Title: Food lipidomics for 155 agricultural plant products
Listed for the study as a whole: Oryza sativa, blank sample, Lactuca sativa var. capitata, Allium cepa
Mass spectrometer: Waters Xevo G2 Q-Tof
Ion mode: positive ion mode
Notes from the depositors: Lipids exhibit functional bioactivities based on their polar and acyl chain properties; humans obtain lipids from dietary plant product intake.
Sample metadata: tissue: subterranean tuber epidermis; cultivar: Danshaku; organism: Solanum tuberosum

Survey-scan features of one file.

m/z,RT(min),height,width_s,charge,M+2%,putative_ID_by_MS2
690.518,5.64,1.4e3,7,-,-,
868.698,5.64,1.3e3,6,-,-,
603.542,5.64,1.1e3,4,-,-,
829.645,5.64,1.1e3,4,-,-,
859.646,5.65,3.4e3,8,1,-,
840.659,5.65,1.6e3,7,-,-,
896.732,5.65,1.4e3,5,1,35,
407.275,5.65,1.2e3,3,-,-,
854.685,5.65,1.0e5,6,1,19,C53H92NO7+
395.366,5.65,3.9e3,5,1,-,
629.515,5.65,1.1e3,4,-,-,
817.674,5.67,2.2e3,5,1,21,
425.290,5.67,1.3e3,6,-,-,
714.507,5.67,1.2e3,8,-,-,
682.634,5.68,3.0e4,5,1,12,C42H83NO5 [M+H]+
842.666,5.68,9.5e3,17,-,-,
652.623,5.68,2.8e3,3,-,-,
840.697,5.68,1.3e3,5,-,-,
978.753,5.70,2.0e3,5,1,-,
397.375,5.70,1.1e3,7,-,-,
804.687,5.70,1.0e3,4,-,-,
545.456,5.73,5.5e3,5,1,9,
586.556,5.75,2.2e3,4,1,-,
1070.789,5.75,5.1e3,4,1,27,
872.717,5.75,3.7e3,4,1,17,
828.648,5.75,1.5e3,6,-,-,
826.632,5.76,3.5e3,7,-,-,
664.582,5.76,1.2e3,4,-,-,
827.650,5.77,1.4e3,1,-,-,
1051.729,5.77,1.9e3,3,1,-,
843.669,5.78,5.3e3,15,1,-,
873.731,5.78,1.8e3,9,-,-,
817.651,5.78,1.5e3,3,1,-,
814.631,5.79,1.1e4,6,1,-,PE 41:2; C46H88NO8P [M+H]+
1046.775,5.79,5.6e3,5,-,-,
559.471,5.82,3.8e4,6,1,9,C36H63O4+
854.684,5.82,2.1e4,6,1,-,C53H92NO7+
804.674,5.83,1.1e4,10,1,17,
804.667,5.86,9.5e3,8,1,19,
835.641,5.86,3.3e3,8,1,22,
872.733,5.86,1.4e3,7,-,-,
830.685,5.88,1.1e5,7,1,18,C51H88O7 [M+NH4]+
395.366,5.88,1.4e4,7,1,-,
684.648,5.88,7.8e3,7,1,-,
401.289,5.88,5.6e3,7,1,-,
868.695,5.90,9.8e3,7,1,-,
517.295,5.90,2.2e3,5,1,67,
759.220,5.90,1.4e3,6,-,-,
813.667,5.90,1.1e3,9,-,-,
509.491,5.91,1.2e3,8,-,-,
758.228,5.91,1.2e3,5,-,-,
666.637,5.93,9.4e3,5,1,14,
696.649,5.93,7.6e3,4,1,9,
908.726,5.93,1.1e3,9,1,-,
856.699,5.96,6.0e4,7,1,19,C53H94NO7+
397.381,5.96,3.0e3,7,-,-,
1046.787,5.97,7.6e3,6,1,24,
425.290,5.97,1.3e3,3,-,-,
559.471,5.98,2.4e4,6,1,9,C36H63O4+
576.500,5.98,3.4e3,8,1,-,
861.656,5.98,2.1e3,5,1,-,
618.545,5.98,1.7e3,8,1,10,
600.568,5.98,1.0e3,5,-,-,
1072.804,6.00,1.1e4,6,1,26,
818.686,6.00,4.2e3,8,1,19,
690.505,6.03,1.5e3,21,-,-,
1060.791,6.03,1.0e3,6,1,-,
830.688,6.05,6.8e4,6,1,-,C51H92NO7+
828.649,6.05,1.5e4,6,1,-,
131.048,6.05,9.5e3,5,1,-,
163.075,6.05,5.8e3,5,-,-,
191.107,6.05,3.5e3,6,-,-,
586.495,6.05,2.6e3,6,1,-,
402.291,6.05,1.2e3,6,-,-,
835.646,6.06,3.2e3,6,1,24,
714.505,6.06,1.3e3,28,1,-,
255.211,6.06,1.1e3,6,-,-,
856.689,6.07,5.8e3,8,-,-,
396.370,6.07,2.0e3,6,-,-,
795.655,6.08,1.2e3,6,-,-,
573.488,6.09,7.3e3,5,1,10,
858.713,6.10,3.5e3,6,1,-,
668.654,6.10,2.7e3,7,-,-,
844.704,6.13,1.3e4,6,1,20,
1054.797,6.13,2.0e3,5,1,-,
871.580,6.13,1.5e3,5,-,-,
1055.819,6.13,1.2e3,5,-,-,
599.493,6.13,1.0e3,3,-,-,
838.665,6.14,1.7e3,9,-,-,
860.730,6.14,1.2e3,7,-,-,
401.289,6.16,5.7e3,7,1,-,
617.517,6.16,1.3e3,7,1,-,
1022.794,6.16,1.2e3,5,1,47,
832.704,6.17,9.3e4,7,1,18,Sitoindoside I; C51H90O7 [M+NH4]+
397.382,6.17,1.4e4,7,1,4,
710.666,6.17,1.1e4,5,1,-,
680.658,6.17,2.5e3,6,-,-,
797.667,6.17,1.2e3,5,1,-,
857.681,6.19,1.8e3,6,-,-,
837.661,6.21,3.1e3,10,-,-,
868.691,6.21,1.6e3,11,-,-,
874.743,6.21,1.5e3,8,1,-,
1048.809,6.22,1.5e4,5,1,19,
845.717,6.22,1.2e3,4,-,-,
914.771,6.24,1.2e3,4,-,-,
1460.980,6.25,1.1e3,14,-,-,
914.740,6.25,1.0e3,3,-,-,
573.487,6.26,4.5e3,5,1,-,
391.285,6.27,1.4e3,16,-,-,
870.697,6.28,5.7e3,16,1,18,
843.666,6.28,1.8e3,6,-,-,
1460.955,6.28,1.5e3,6,-,-,
163.075,6.29,1.4e3,5,1,-,
842.670,6.29,3.5e3,9,-,-,
131.049,6.29,1.2e3,5,-,-,
617.513,6.31,1.2e3,6,-,-,
590.510,6.32,2.2e3,7,-,-,
587.503,6.34,1.4e5,5,1,11,C38H67O4+
858.719,6.34,5.2e4,6,1,18,C53H96NO7+
395.365,6.34,5.6e3,5,1,-,
863.677,6.34,2.7e3,9,1,18,
429.320,6.34,2.6e3,6,-,-,
835.732,6.34,2.0e3,6,1,-,
195.064,6.34,1.5e3,5,-,-,
177.054,6.34,1.3e3,6,-,-,
1174.008,6.36,1.2e4,5,1,34,
712.683,6.36,2.7e3,4,1,-,
1074.807,6.38,1.7e3,5,1,30,
846.722,6.39,3.2e3,7,-,-,
1024.812,6.41,2.2e3,6,1,26,
833.239,6.42,1.2e3,3,-,-,
694.673,6.44,1.3e3,4,1,15,
832.244,6.44,1.1e3,2,-,-,
391.284,6.46,1.5e3,17,-,-,
1464.006,6.48,1.7e3,1,-,-,
644.590,6.49,1.2e3,6,-,-,
1462.982,6.50,2.0e3,8,1,-,
863.677,6.50,1.7e3,4,1,-,
858.719,6.51,1.5e4,6,1,-,C53H96NO7+
618.550,6.51,1.8e3,7,-,-,
674.579,6.51,1.4e3,6,1,-,
395.365,6.51,1.2e3,6,-,-,
863.660,6.51,1.2e3,9,1,-,
587.503,6.53,7.0e4,6,1,9,C38H67O4+
604.529,6.53,1.6e4,6,1,8,C38H70NO4+
646.577,6.53,6.1e3,6,1,9,
632.564,6.53,3.3e3,6,1,-,
177.055,6.53,2.3e3,6,-,-,
856.681,6.53,1.3e3,7,-,-,
690.508,6.53,1.1e3,6,-,-,
884.703,6.55,1.4e3,6,-,-,
131.049,6.57,1.8e3,5,-,-,
873.738,6.59,1.9e3,6,1,-,
884.715,6.59,1.1e3,5,1,-,
872.734,6.60,3.5e3,5,1,21,
658.613,6.60,1.1e3,5,-,-,
912.744,6.60,1.0e3,5,-,-,
601.519,6.61,8.6e3,5,1,8,
860.734,6.63,2.7e4,5,1,21,C53H98NO7+
1076.841,6.64,2.9e3,5,1,22,
429.322,6.64,1.7e3,6,-,-,
397.382,6.65,3.4e3,5,-,-,
429.316,6.65,1.9e3,6,-,-,
865.692,6.66,3.0e3,7,-,-,
738.696,6.66,1.7e3,4,-,-,
902.781,6.66,1.1e3,5,-,-,
866.698,6.69,1.8e3,7,-,-,
188.957,6.72,1.0e3,5,-,-,
1466.006,6.73,1.5e3,6,-,-,
169.133,6.75,1.1e3,9,-,-,
1465.005,6.76,1.7e3,5,-,-,
660.592,6.76,1.1e3,1,-,-,
149.931,6.77,1.0e3,7,-,-,
391.286,6.78,1.4e3,9,-,-,
602.524,6.79,1.9e3,6,1,-,
601.520,6.80,5.3e3,4,-,-,
618.548,6.80,1.2e3,3,-,-,
395.369,6.80,1.2e3,2,-,-,
886.751,6.82,1.1e4,4,1,19,C55H100NO7+
1466.004,6.82,1.3e3,3,1,-,
891.708,6.85,2.1e3,5,-,-,
615.534,6.86,5.0e3,4,1,11,
906.259,6.87,1.3e3,4,-,-,
907.261,6.88,1.4e3,4,1,-,
147.932,6.94,1.1e3,6,-,-,
891.708,6.97,1.1e3,3,-,-,
886.750,6.97,3.3e3,4,1,23,
1467.008,6.97,1.1e3,3,-,-,
876.712,6.98,1.7e3,3,-,-,
616.542,7.03,1.3e3,4,-,-,
615.533,7.05,2.6e3,3,-,-,
900.761,7.06,2.1e3,3,1,-,
864.708,7.07,1.2e3,4,-,-,
888.765,7.10,6.6e3,5,1,24,
391.283,7.10,1.5e3,29,-,-,
894.731,7.10,1.2e3,5,-,-,
812.659,7.12,1.6e3,3,-,-,
919.760,7.17,1.8e3,6,-,-,
890.722,7.18,5.3e4,4,1,20,
931.749,7.18,6.5e3,5,-,-,
895.670,7.18,2.7e3,6,1,-,
904.745,7.18,1.6e3,5,-,-,
932.763,7.19,9.9e3,5,1,-,
895.683,7.19,2.6e3,5,1,-,
960.756,7.19,2.1e3,5,-,-,
905.731,7.19,1.3e3,6,-,-,
946.766,7.19,1.0e3,3,-,-,
1006.803,7.20,1.8e3,5,1,22,
698.664,7.21,1.1e3,4,-,-,
852.708,7.25,1.3e3,4,1,27,
878.721,7.26,4.3e3,4,1,-,
391.289,7.26,1.2e3,5,-,-,
914.780,7.27,6.9e3,5,1,21,
170.129,7.27,1.2e3,13,-,-,
920.745,7.27,2.1e3,3,-,-,
840.706,7.27,1.8e3,4,1,-,
916.801,7.27,1.0e3,3,-,-,
981.279,7.29,1.4e3,1,-,-,
980.277,7.30,1.1e3,2,-,-,
982.268,7.30,1.1e3,4,-,-,
391.281,7.31,1.3e3,17,-,-,
190.955,7.31,1.2e3,3,-,-,
902.776,7.32,1.4e3,4,-,-,
866.722,7.34,4.1e3,4,1,25,
147.931,7.34,1.1e3,9,-,-,
907.754,7.34,1.0e3,2,-,-,
907.741,7.35,1.0e3,5,-,-,
867.719,7.36,2.0e3,2,-,-,
914.768,7.41,1.1e3,5,-,-,
1022.841,7.43,1.8e3,7,1,21,
892.736,7.44,1.4e5,5,1,20,TG 54:8; C57H94O6 [M+NH4]+
934.776,7.44,1.6e4,6,1,15,
933.763,7.44,1.2e4,6,-,-,
920.768,7.44,5.4e3,6,1,-,
1008.821,7.44,3.1e3,6,1,24,
897.690,7.46,5.4e3,6,1,-,
906.761,7.46,2.4e3,6,-,-,
963.786,7.46,2.2e3,6,-,-,
949.764,7.46,1.5e3,6,-,-,
913.662,7.46,1.4e3,6,1,-,
896.742,7.47,1.5e3,9,-,-,
928.794,7.50,5.7e3,5,1,-,
854.717,7.50,4.2e3,5,1,17,
880.734,7.53,5.3e3,4,1,-,
916.793,7.53,4.4e3,5,-,-,
921.755,7.54,2.7e3,3,1,-,
842.718,7.54,3.9e3,3,-,-,
883.748,7.54,1.2e3,4,-,-,
917.798,7.55,2.5e3,5,1,27,
884.758,7.56,1.1e3,2,-,-,
170.130,7.60,1.1e3,8,-,-,
147.931,7.62,1.1e3,5,-,-,
928.800,7.63,1.7e3,4,1,-,
882.748,7.66,1.3e3,3,1,-,
868.735,7.67,6.2e4,5,1,19,TG 52:6; C55H94O6 [M+NH4]+
909.764,7.67,7.2e3,5,-,-,
910.775,7.67,6.8e3,6,1,18,
873.691,7.67,2.2e3,6,1,-,
939.783,7.67,1.2e3,6,1,-,
924.777,7.69,1.5e3,6,-,-,
964.774,7.69,1.2e3,9,-,-,
894.751,7.71,1.5e5,5,1,21,
936.791,7.71,1.3e4,7,1,27,
935.778,7.71,1.0e4,6,-,-,
942.807,7.71,6.9e3,5,1,-,
922.780,7.71,4.2e3,5,-,-,
1025.848,7.71,1.5e3,6,-,-,
899.706,7.73,3.4e3,8,1,28,
1010.830,7.73,2.8e3,7,1,-,
964.795,7.73,2.6e3,7,1,21,
908.765,7.73,2.3e3,6,-,-,
915.675,7.73,1.2e3,6,1,43,
1024.847,7.73,1.0e3,6,-,-,
170.132,7.75,1.3e3,2,-,-,
856.735,7.75,4.2e3,7,-,-,
930.809,7.75,3.5e3,6,-,-,
880.715,7.80,2.8e4,5,1,27,
922.754,7.80,6.3e3,5,1,-,
863.690,7.80,3.4e3,5,1,-,
908.744,7.80,2.2e3,7,1,-,
921.741,7.81,5.8e3,5,-,-,
971.586,7.81,3.3e3,5,1,-,
969.584,7.81,2.3e3,6,1,-,
883.748,7.82,2.1e3,5,-,-,
920.767,7.82,1.1e3,3,-,-,
923.734,7.83,1.5e3,2,-,-,
845.736,7.85,1.5e3,6,-,-,
766.648,7.86,1.7e3,5,1,-,
882.742,7.86,4.0e3,2,-,-,
391.286,7.88,1.4e3,23,-,-,
768.692,7.89,1.5e3,3,-,-,
899.788,7.92,2.0e3,2,-,-,
986.835,7.93,2.6e3,6,1,21,
891.686,7.93,1.2e3,7,1,-,
870.750,7.94,1.0e5,5,1,20,C55H100NO6+
912.790,7.94,1.2e4,6,1,18,
911.778,7.94,8.9e3,6,-,-,C57H103N2O6+
875.709,7.94,3.7e3,6,1,20,
941.788,7.94,1.8e3,7,-,-,
956.831,7.94,1.4e3,7,-,-,
927.791,7.94,1.0e3,5,1,-,
884.759,7.96,1.8e3,6,1,-,
1000.849,7.96,1.0e3,8,-,-,
896.766,7.98,4.7e4,6,1,26,TG 54:6; C57H98O6 [M+NH4]+
944.825,7.98,4.9e3,7,1,12,
937.795,7.98,4.0e3,11,-,-,
938.806,8.00,5.2e3,7,-,-,
924.802,8.00,2.0e3,12,1,-,
901.724,8.00,1.6e3,6,1,23,
910.782,8.00,1.0e3,7,-,-,
858.756,8.02,1.4e3,6,1,-,
782.720,8.05,1.0e3,12,1,-,
820.732,8.06,1.3e3,2,-,-,
939.814,8.08,2.0e3,4,-,-,
922.789,8.09,1.4e3,5,-,-,
925.797,8.10,1.3e3,7,-,-,
884.768,8.14,3.0e3,5,-,-,
808.732,8.15,1.3e3,7,-,-,
885.771,8.17,1.6e3,4,-,-,
149.933,8.17,1.2e3,3,-,-,
687.661,8.18,1.5e3,4,-,-,
846.752,8.19,6.7e3,5,1,-,
887.786,8.20,1.8e3,4,1,27,
877.722,8.21,2.1e3,6,1,-,
872.766,8.22,3.9e4,6,1,21,
914.806,8.22,6.5e3,5,1,13,
913.793,8.22,5.7e3,6,-,-,
886.782,8.22,1.1e3,6,-,-,
900.807,8.23,2.1e3,4,1,34,
989.852,8.23,1.6e3,5,-,-,
988.852,8.23,1.3e3,6,-,-,
875.771,8.25,2.4e3,6,1,-,
796.736,8.31,1.8e3,6,-,-,
391.282,8.32,1.2e3,8,-,-,
797.732,8.33,1.1e3,4,-,-,
903.737,8.34,1.7e3,3,-,-,
898.784,8.37,2.5e4,5,1,22,TG 54:5; C57H100O6 [M+NH4]+
939.812,8.37,4.4e3,6,-,-,
904.749,8.37,1.4e3,5,1,-,
940.821,8.38,5.9e3,5,1,-,
1014.867,8.38,1.3e3,5,-,-,
968.822,8.38,1.2e3,5,1,-,
926.821,8.39,2.0e3,6,-,-,
901.799,8.40,1.4e3,6,1,-,
169.134,8.42,1.1e3,6,-,-,
863.774,8.42,1.0e3,2,-,-,
822.751,8.43,1.9e3,7,-,-,
823.754,8.46,1.0e3,7,-,-,
890.806,8.48,2.4e3,4,1,27,
810.750,8.49,1.4e3,6,1,26,
848.768,8.49,9.5e3,5,1,23,
190.958,8.50,1.0e3,8,-,-,
889.799,8.50,1.9e3,6,-,-,
876.799,8.51,1.4e3,8,-,-,
889.789,8.52,1.3e3,2,-,-,
810.762,8.52,1.8e3,3,-,-,
924.801,8.53,3.3e3,5,1,-,
874.785,8.54,4.5e3,5,1,-,
811.760,8.56,1.1e3,1,-,-,
170.130,8.58,1.1e3,11,-,-,
810.749,8.58,1.1e3,3,-,-,
836.769,8.62,1.1e3,3,1,-,
874.784,8.65,4.2e3,4,-,-,
943.856,8.65,1.1e3,2,-,-,
941.827,8.66,1.8e3,6,-,-,
900.800,8.66,1.0e4,6,1,22,
690.615,8.70,2.0e3,6,1,-,
391.284,8.71,1.7e3,33,1,-,
705.624,8.72,1.6e3,2,-,-,
409.381,8.72,5.9e3,6,-,-,
746.672,8.72,1.2e3,5,1,-,
704.631,8.73,5.1e3,5,-,-,
410.386,8.74,2.1e3,5,-,-,
824.756,8.76,1.7e3,3,-,-,
824.770,8.77,2.8e3,5,1,19,
149.931,8.81,1.1e3,8,-,-,
850.775,8.82,1.4e3,3,-,-,
926.815,8.82,5.6e3,5,-,-,
967.848,8.82,1.2e3,3,-,-,
968.857,8.83,1.7e3,3,1,-,
850.784,8.83,2.2e3,5,1,37,
927.820,8.84,4.3e3,5,1,-,
851.773,8.84,1.3e3,5,1,-,
170.128,8.88,1.3e3,4,-,-,
790.743,8.89,1.1e3,4,-,-,
918.844,8.92,1.0e3,4,-,-,
876.798,8.92,5.3e3,5,1,-,
170.130,8.94,1.2e3,5,-,-,
169.133,8.94,1.1e3,10,-,-,
904.825,8.96,1.4e3,1,-,-,
903.826,8.96,1.1e3,9,-,-,
918.824,8.96,1.1e3,2,-,-,
188.957,8.98,1.4e3,5,-,-,
149.931,8.98,1.1e3,4,-,-,
147.930,9.01,1.1e3,4,-,-,
692.630,9.04,3.4e3,6,1,-,
692.634,9.04,2.8e3,3,-,-,
397.381,9.05,1.6e3,4,1,-,
940.828,9.05,1.1e3,5,1,-,
395.368,9.06,1.1e3,5,-,-,
